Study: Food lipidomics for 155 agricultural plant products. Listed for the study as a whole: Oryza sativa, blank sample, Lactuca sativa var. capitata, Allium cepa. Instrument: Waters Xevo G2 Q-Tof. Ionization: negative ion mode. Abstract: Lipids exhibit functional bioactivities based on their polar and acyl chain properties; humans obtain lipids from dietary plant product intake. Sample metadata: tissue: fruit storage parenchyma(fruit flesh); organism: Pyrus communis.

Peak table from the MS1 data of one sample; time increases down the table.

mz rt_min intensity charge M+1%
430.628 10.44 1.3e2 - -
142.883 10.45 2.5e2 - -
245.947 10.45 1.7e2 - -
320.719 10.46 3.4e2 - -
146.966 10.46 3.5e2 - -
127.048 10.47 1.3e2 - -
694.464 10.47 1.2e2 - -
695.469 10.47 4.4e2 - -
669.454 10.47 4.3e2 - -
320.714 10.48 4.6e2 - -
670.458 10.49 2.1e2 - -
299.203 10.49 5.0e2 - -
106.042 10.49 1.4e2 - -
187.943 10.49 1.3e2 - -
430.636 10.49 1.5e2 - -
146.963 10.50 4.8e2 - -
324.716 10.50 2.2e2 - -
195.813 10.50 2.2e2 - -
133.018 10.50 1.9e2 - -
201.958 10.50 1.4e2 - -
134.898 10.51 1.8e2 - -
221.846 10.51 1.5e2 - -
121.040 10.51 2.6e2 - -
696.463 10.51 2.2e2 - -
119.947 10.51 1.8e2 - -
101.936 10.52 1.4e2 - -
696.478 10.53 2.9e2 - -
101.934 10.53 1.9e2 - -
299.203 10.54 4.4e2 - -
692.445 10.54 2.6e2 - -
159.978 10.54 2.2e2 - -
109.038 10.54 4.8e2 - -
201.956 10.54 1.8e2 - -
221.840 10.54 1.8e2 - -
300.206 10.54 1.6e2 - -
695.461 10.55 3.6e2 - -
320.715 10.55 3.9e2 - -
146.968 10.55 3.1e2 - -
322.713 10.56 4.9e2 - -
134.040 10.56 2.1e2 - -
142.880 10.56 3.6e2 - -
197.808 10.57 4.8e2 - -
219.843 10.57 3.0e2 - -
133.014 10.57 2.1e2 - -
137.011 10.58 1.4e2 - -
299.210 10.59 4.9e2 - -
136.050 10.59 2.4e2 - -
182.835 10.59 1.9e2 - -
671.456 10.59 1.6e2 - -
112.999 10.59 1.4e2 - -
133.010 10.59 2.1e2 - -
671.461 10.61 3.1e2 - -
146.965 10.61 4.5e2 - -
107.023 10.61 1.2e2 - -
324.710 10.62 2.1e2 - -
123.054 10.63 4.3e2 - -
187.941 10.63 2.1e2 - -
322.719 10.63 4.5e2 - -
670.453 10.63 2.4e2 - -
195.812 10.63 2.4e2 - -
221.839 10.64 4.3e2 - -
121.040 10.64 2.0e2 - -
197.808 10.64 2.9e2 - -
221.844 10.64 1.8e2 - -
133.013 10.64 1.6e2 - -
130.039 10.64 2.3e2 - -
136.051 10.65 1.4e2 - -
146.963 10.66 2.2e2 - -
144.923 10.66 1.7e2 - -
691.452 10.66 1.5e2 - -
692.442 10.66 1.2e2 - -
261.893 10.66 1.5e2 - -
320.720 10.67 4.0e2 - -
322.714 10.67 2.9e2 - -
187.946 10.67 2.7e2 - -
157.932 10.67 1.5e2 - -
138.019 10.68 2.4e2 - -
299.871 10.68 2.0e2 - -
243.895 10.68 1.8e2 - -
195.806 10.68 3.5e2 - -
199.808 10.68 2.4e2 - -
255.823 10.68 2.3e2 - -
124.049 10.68 1.4e2 - -
197.812 10.69 4.1e2 - -
344.181 10.69 1.3e2 - -
134.887 10.69 1.6e2 - -
150.065 10.69 1.4e2 - -
778.427 10.70 1.6e2 - -
695.474 10.70 4.5e2 - -
142.879 10.70 1.6e2 - -
279.859 10.70 1.3e2 - -
146.966 10.71 4.6e2 - -
122.034 10.71 2.0e2 - -
261.890 10.71 2.4e2 - -
670.433 10.71 1.8e2 - -
162.840 10.71 1.5e2 - -
359.882 10.72 3.0e2 - -
322.713 10.72 4.2e2 - -
732.444 10.72 1.6e2 - -
324.716 10.73 1.9e2 - -
693.446 10.73 2.5e2 - -
134.896 10.74 1.3e2 - -
494.113 10.74 1.3e2 - -
142.884 10.74 2.6e2 - -
691.441 10.74 3.7e2 - -
320.713 10.76 3.3e2 - -
695.484 10.76 3.9e2 - -
138.017 10.76 1.5e2 - -
197.809 10.77 3.4e2 - -
148.049 10.77 2.0e2 - -
754.438 10.77 1.8e2 - -
180.863 10.77 1.4e2 - -
187.945 10.77 4.6e2 - -
182.834 10.77 2.2e2 - -
195.806 10.78 2.3e2 - -
160.840 10.78 1.4e2 - -
101.936 10.78 1.3e2 - -
146.969 10.78 3.6e2 - -
670.450 10.78 3.2e2 - -
344.187 10.78 1.2e2 - -
669.449 10.79 3.8e2 - -
219.849 10.79 3.2e2 - -
221.844 10.79 3.0e2 - -
324.707 10.79 1.8e2 - -
144.880 10.80 3.6e2 - -
146.967 10.80 3.5e2 - -
187.937 10.80 1.6e2 - -
430.627 10.80 1.3e2 - -
243.900 10.80 1.6e2 - -
146.877 10.80 1.4e2 - -
243.947 10.81 1.6e2 - -
696.475 10.81 1.9e2 - -
695.471 10.82 2.5e2 - -
300.201 10.82 2.5e2 - -
133.012 10.82 1.9e2 - -
159.894 10.83 3.6e2 - -
697.473 10.83 1.6e2 - -
693.441 10.84 1.9e2 - -
133.017 10.84 1.4e2 - -
136.049 10.84 3.6e2 - -
322.717 10.85 4.2e2 - -
243.950 10.85 3.2e2 - -
691.438 10.85 3.0e2 - -
324.715 10.85 2.6e2 - -
669.459 10.85 4.0e2 1 35
695.461 10.85 2.4e2 - -
144.886 10.86 2.1e2 - -
119.948 10.87 2.6e2 - -
697.482 10.87 2.4e2 - -
199.806 10.88 1.4e2 - -
696.471 10.88 1.2e2 - -
195.807 10.88 3.7e2 - -
221.841 10.88 3.6e2 - -
124.049 10.88 1.2e2 - -
157.929 10.89 1.5e2 - -
219.846 10.89 3.0e2 - -
107.024 10.90 1.7e2 - -
344.175 10.90 1.5e2 - -
142.881 10.91 4.1e2 - -
180.862 10.91 1.8e2 - -
158.892 10.91 1.5e2 - -
693.445 10.91 1.7e2 - -
187.945 10.91 1.7e2 - -
142.878 10.92 2.9e2 - -
195.812 10.92 2.6e2 - -
322.708 10.93 5.0e2 - -
144.876 10.93 4.0e2 - -
137.027 10.93 1.9e2 - -
691.438 10.93 3.7e2 - -
101.936 10.94 2.5e2 - -
245.942 10.94 1.3e2 - -
299.206 10.94 4.8e2 - -
190.888 10.94 1.3e2 - -
187.940 10.95 2.0e2 - -
123.053 10.95 1.7e2 - -
138.019 10.95 1.6e2 - -
221.844 10.95 3.7e2 - -
162.892 10.95 1.8e2 - -
125.033 10.95 1.2e2 - -
320.714 10.96 4.8e2 - -
219.846 10.96 2.8e2 - -
146.966 10.97 2.9e2 - -
134.037 10.97 2.6e2 - -
123.061 10.97 1.8e2 - -
322.710 10.97 2.9e2 - -
146.880 10.97 1.2e2 - -
106.037 10.98 1.6e2 - -
101.934 10.98 1.6e2 - -
670.458 10.98 1.4e2 - -
121.037 10.98 2.0e2 - -
671.468 10.99 3.2e2 - -
669.456 11.00 4.8e2 - -
182.839 11.00 1.8e2 - -
219.848 11.00 4.1e2 - -
134.895 11.00 1.6e2 - -
319.224 11.00 1.6e2 - -
492.115 11.00 1.2e2 - -
162.840 11.02 1.7e2 - -
133.011 11.02 3.7e2 - -
300.200 11.02 2.3e2 - -
162.893 11.02 2.6e2 - -
119.944 11.03 1.1e2 - -
695.468 11.03 4.7e2 - -
130.994 11.03 1.7e2 - -
324.711 11.04 1.6e2 - -
134.896 11.04 1.3e2 - -
293.176 11.04 1.1e2 - -
243.900 11.05 1.7e2 - -
696.462 11.05 1.5e2 - -
136.048 11.05 2.0e2 - -
219.843 11.06 2.5e2 - -
134.034 11.06 1.2e2 - -
199.804 11.07 1.9e2 - -
428.628 11.07 1.7e2 - -
691.439 11.07 4.3e2 - -
142.882 11.07 3.6e2 - -
221.839 11.07 2.1e2 - -
695.457 11.07 2.7e2 - -
187.939 11.08 4.3e2 - -
146.881 11.08 1.9e2 - -
670.456 11.09 2.5e2 - -
136.051 11.09 1.6e2 - -
320.718 11.10 4.6e2 - -
148.055 11.10 2.4e2 - -
123.054 11.10 1.8e2 - -
300.201 11.10 1.4e2 - -
691.431 11.11 3.8e2 - -
195.812 11.11 2.4e2 - -
199.807 11.13 1.4e2 - -
159.973 11.13 1.4e2 - -
322.714 11.13 4.1e2 - -
318.712 11.14 1.6e2 - -
669.455 11.14 3.3e2 - -
696.467 11.14 1.9e2 - -
197.806 11.14 3.8e2 - -
221.839 11.14 2.9e2 - -
695.469 11.14 2.5e2 - -
138.018 11.15 1.9e2 - -
119.946 11.15 1.2e2 - -
133.015 11.16 3.3e2 - -
101.933 11.16 2.5e2 - -
195.811 11.16 2.1e2 - -
243.897 11.17 2.2e2 - -
324.714 11.17 1.6e2 - -
672.464 11.17 1.3e2 - -
134.035 11.18 1.9e2 - -
162.842 11.18 1.7e2 - -
127.053 11.18 1.1e2 - -
221.840 11.19 2.4e2 - -
199.804 11.19 2.1e2 - -
255.816 11.19 4.9e2 - -
691.435 11.19 3.9e2 - -
137.024 11.19 1.2e2 - -
146.968 11.20 5.1e2 - -
110.032 11.20 1.3e2 - -
197.809 11.21 2.2e2 - -
156.896 11.21 1.3e2 - -
219.845 11.21 3.4e2 - -
142.882 11.21 3.0e2 - -
691.423 11.21 2.4e2 - -
344.186 11.22 1.3e2 - -
102.938 11.22 1.3e2 - -
142.880 11.23 1.4e2 - -
693.445 11.23 2.1e2 1 69
181.938 11.23 1.8e2 - -
324.719 11.23 1.7e2 - -
187.945 11.24 1.4e2 - -
157.931 11.24 3.9e2 - -
160.891 11.25 1.8e2 - -
299.203 11.25 4.6e2 - -
137.031 11.25 2.4e2 - -
485.278 11.26 1.3e2 - -
197.809 11.26 3.9e2 - -
101.936 11.26 1.5e2 - -
136.047 11.26 1.3e2 - -
139.005 11.27 2.2e2 - -
696.474 11.27 4.4e2 - -
695.465 11.27 3.8e2 - -
670.445 11.27 1.8e2 - -
255.822 11.28 1.7e2 - -
318.713 11.28 1.5e2 - -
243.898 11.28 1.3e2 - -
159.976 11.28 2.3e2 - -
127.049 11.28 2.0e2 - -
123.056 11.29 1.4e2 - -
195.809 11.29 1.9e2 - -
326.711 11.29 1.6e2 - -
221.841 11.30 2.4e2 - -
199.806 11.30 2.0e2 - -
692.439 11.30 1.5e2 - -
115.006 11.30 1.3e2 - -
144.884 11.31 4.1e2 - -
133.014 11.31 2.1e2 - -
114.999 11.31 1.8e2 - -
430.624 11.32 5.1e2 - -
299.202 11.32 4.7e2 - -
691.428 11.32 3.3e2 - -
669.447 11.32 3.0e2 - -
134.033 11.33 1.3e2 - -
199.804 11.34 1.3e2 - -
693.446 11.34 1.2e2 - -
133.009 11.34 2.6e2 - -
286.754 11.34 2.6e2 - -
219.840 11.34 2.3e2 - -
324.710 11.34 1.6e2 - -
144.880 11.34 5.0e2 - -
322.715 11.34 4.4e2 - -
221.842 11.34 2.5e2 - -
319.223 11.34 2.4e2 - -
197.805 11.35 2.3e2 - -
195.811 11.35 2.2e2 - -
231.928 11.35 1.5e2 - -
101.934 11.35 1.4e2 - -
185.045 11.35 1.4e2 - -
255.822 11.35 1.1e2 - -
695.464 11.35 3.0e2 - -
219.845 11.38 2.6e2 - -
119.948 11.38 1.6e2 - -
121.042 11.38 1.5e2 - -
693.448 11.38 1.3e2 - -
669.458 11.38 4.9e2 - -
142.881 11.38 3.7e2 - -
139.005 11.38 1.7e2 - -
671.462 11.39 2.2e2 - -
123.057 11.39 2.4e2 - -
136.049 11.39 1.3e2 - -
115.922 11.39 1.2e2 - -
133.008 11.40 1.2e2 - -
159.977 11.40 1.2e2 - -
299.864 11.41 1.4e2 - -
344.186 11.42 2.0e2 - -
144.883 11.42 3.6e2 - -
695.460 11.42 3.6e2 - -
324.714 11.43 2.1e2 - -
201.957 11.43 1.4e2 - -
322.711 11.43 3.7e2 - -
144.877 11.43 2.6e2 - -
221.846 11.44 1.6e2 - -
107.024 11.44 1.3e2 - -
146.970 11.44 3.8e2 - -
318.714 11.44 2.4e2 - -
137.035 11.44 1.5e2 - -
299.206 11.45 4.8e2 - -
671.465 11.45 3.9e2 - -
320.715 11.45 3.6e2 - -
142.887 11.45 2.0e2 - -
197.807 11.45 4.1e2 - -
219.847 11.46 3.7e2 - -
106.040 11.46 1.4e2 - -
691.446 11.47 4.6e2 - -
670.446 11.47 2.5e2 - -
133.012 11.47 3.5e2 - -
144.881 11.48 4.1e2 - -
162.889 11.48 1.4e2 - -
101.935 11.48 2.0e2 - -
195.805 11.49 2.9e2 - -
189.859 11.50 1.5e2 - -
134.034 11.50 2.4e2 - -
263.891 11.50 1.6e2 - -
159.977 11.50 1.8e2 - -
121.041 11.50 1.2e2 - -
322.713 11.51 4.3e2 - -
696.465 11.51 2.4e2 - -
123.054 11.51 2.4e2 - -
101.939 11.51 1.8e2 - -
144.925 11.51 4.6e2 - -
671.472 11.52 4.1e2 - -
322.709 11.52 3.2e2 - -
137.030 11.53 3.5e2 - -
221.834 11.53 1.7e2 - -
195.811 11.53 3.3e2 - -
691.434 11.53 2.5e2 - -
671.458 11.53 2.0e2 - -
136.052 11.54 2.0e2 - -
197.810 11.54 2.5e2 - -
231.927 11.54 1.7e2 - -
695.467 11.55 4.0e2 - -
126.063 11.55 3.8e2 - -
670.452 11.57 1.5e2 - -
197.801 11.57 4.9e2 - -
318.719 11.57 1.6e2 - -
124.054 11.58 2.4e2 - -
243.949 11.58 1.6e2 - -
188.857 11.58 1.3e2 - -
324.712 11.58 2.8e2 - -
318.714 11.58 1.7e2 - -
754.423 11.59 1.9e2 - -
201.962 11.59 1.5e2 - -
146.967 11.60 4.9e2 - -
320.717 11.60 4.4e2 - -
695.473 11.61 4.9e2 - -
123.055 11.61 4.0e2 - -
185.911 11.62 1.5e2 - -
693.442 11.62 4.2e2 - -
322.719 11.63 3.7e2 - -
182.836 11.63 3.4e2 - -
219.844 11.64 2.6e2 - -
106.041 11.64 1.7e2 - -
142.887 11.64 1.2e2 - -
187.945 11.65 1.6e2 - -
